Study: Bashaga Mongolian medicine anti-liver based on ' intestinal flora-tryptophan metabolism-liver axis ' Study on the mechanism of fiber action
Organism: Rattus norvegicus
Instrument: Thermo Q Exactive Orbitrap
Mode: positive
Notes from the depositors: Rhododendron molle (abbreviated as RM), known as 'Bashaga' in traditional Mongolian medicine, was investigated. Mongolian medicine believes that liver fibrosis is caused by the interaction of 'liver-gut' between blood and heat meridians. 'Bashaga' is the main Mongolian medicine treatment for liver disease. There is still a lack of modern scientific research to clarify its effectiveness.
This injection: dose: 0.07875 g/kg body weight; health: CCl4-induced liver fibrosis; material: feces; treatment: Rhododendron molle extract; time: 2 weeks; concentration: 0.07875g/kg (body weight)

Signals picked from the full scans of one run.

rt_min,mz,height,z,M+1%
2.29,247.9852,3.9e5,-,-
2.29,106.0503,3.5e5,-,-
2.29,130.0501,3.4e5,-,-
2.29,157.9900,3.0e5,-,-
2.29,251.0213,2.7e5,-,-
2.29,125.0028,2.3e5,-,-
2.29,221.9624,2.2e5,-,-
2.29,159.9624,2.1e5,-,-
2.29,116.9520,1.7e5,-,-
2.29,164.0918,1.7e5,-,-
2.29,216.0980,1.6e5,-,-
2.33,264.8728,1.8e6,1,5
2.33,118.9429,1.5e6,1,4
2.33,162.9690,7.6e5,-,-
2.33,182.9620,6.7e5,-,-
2.33,107.9509,6.0e5,-,-
2.33,248.9006,5.9e5,-,-
2.33,224.9273,5.8e5,-,-
2.33,137.9643,5.3e5,-,-
2.33,218.0112,5.2e5,-,-
2.33,224.1394,5.2e5,-,-
2.33,146.9614,4.8e5,-,-
2.33,135.9455,4.6e5,-,-
2.33,125.9613,3.4e5,-,-
2.33,146.9966,3.2e5,-,-
2.33,208.1181,3.2e5,-,-
2.33,236.8780,3.0e5,-,-
2.33,102.0918,2.7e5,-,-
2.33,116.9665,2.6e5,-,-
2.33,106.9924,2.6e5,-,-
2.33,119.9512,2.6e5,-,-
2.33,253.8806,2.3e5,-,-
2.33,115.9797,2.2e5,-,-
2.33,188.1031,2.2e5,-,-
2.33,130.0976,2.0e5,-,-
2.33,201.9721,2.0e5,-,-
2.33,139.9822,1.9e5,-,-
2.36,162.0762,7.2e5,-,-
2.36,282.8834,5.8e5,-,-
2.36,166.0501,3.1e5,-,-
